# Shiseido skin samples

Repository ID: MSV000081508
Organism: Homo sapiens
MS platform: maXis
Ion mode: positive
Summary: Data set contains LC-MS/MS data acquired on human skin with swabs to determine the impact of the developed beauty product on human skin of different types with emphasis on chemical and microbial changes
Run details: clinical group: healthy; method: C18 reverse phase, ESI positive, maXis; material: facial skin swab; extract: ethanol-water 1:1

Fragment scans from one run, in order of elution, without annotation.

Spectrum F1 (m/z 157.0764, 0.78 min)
116.968 | 60
120.983 | 100

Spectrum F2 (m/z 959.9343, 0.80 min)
360.000 | 21
437.831 | 93
620.928 | 100
654.893 | 23
686.790 | 62
718.641 | 51
814.862 | 93
884.827 | 46
940.998 | 99
957.986 | 99

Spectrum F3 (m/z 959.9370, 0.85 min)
229.226 | 27
502.923 | 60
711.954 | 79
714.782 | 70
762.669 | 73
779.861 | 79
800.870 | 54
863.938 | 96
957.992 | 100

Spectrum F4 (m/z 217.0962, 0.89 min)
98.972 | 42
157.080 | 100
188.972 | 33
195.054 | 34
212.017 | 50

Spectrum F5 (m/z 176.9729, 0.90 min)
106.990 | 25
128.949 | 61
128.965 | 37
129.065 | 38
140.962 | 38
141.956 | 37
148.048 | 84
157.967 | 63
158.002 | 100
159.102 | 35

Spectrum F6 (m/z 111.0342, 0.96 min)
87.001 | 33
88.023 | 100
97.029 | 33
100.031 | 33
111.038 | 33

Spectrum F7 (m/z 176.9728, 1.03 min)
113.988 | 100
124.973 | 83
125.001 | 54
125.961 | 73
158.966 | 87
159.077 | 65
159.974 | 99
174.984 | 77

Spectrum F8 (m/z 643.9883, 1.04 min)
192.064 | 56
346.858 | 37
366.086 | 100
413.857 | 33
506.784 | 92
541.752 | 52
546.806 | 41
594.768 | 59
595.875 | 70
636.665 | 57

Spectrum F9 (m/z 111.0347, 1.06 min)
74.973 | 13
90.528 | 30
97.028 | 67
97.523 | 36
98.510 | 18
99.531 | 100

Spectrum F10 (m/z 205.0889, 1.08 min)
146.060 | 11
185.972 | 3
188.069 | 100
188.123 | 5
189.072 | 7
200.990 | 4

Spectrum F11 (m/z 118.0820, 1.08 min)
101.058 | 20
102.968 | 20
118.084 | 100

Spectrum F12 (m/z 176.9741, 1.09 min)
141.953 | 31
146.985 | 13
157.819 | 9
157.995 | 10
159.068 | 17
170.945 | 8
174.980 | 11
176.978 | 100
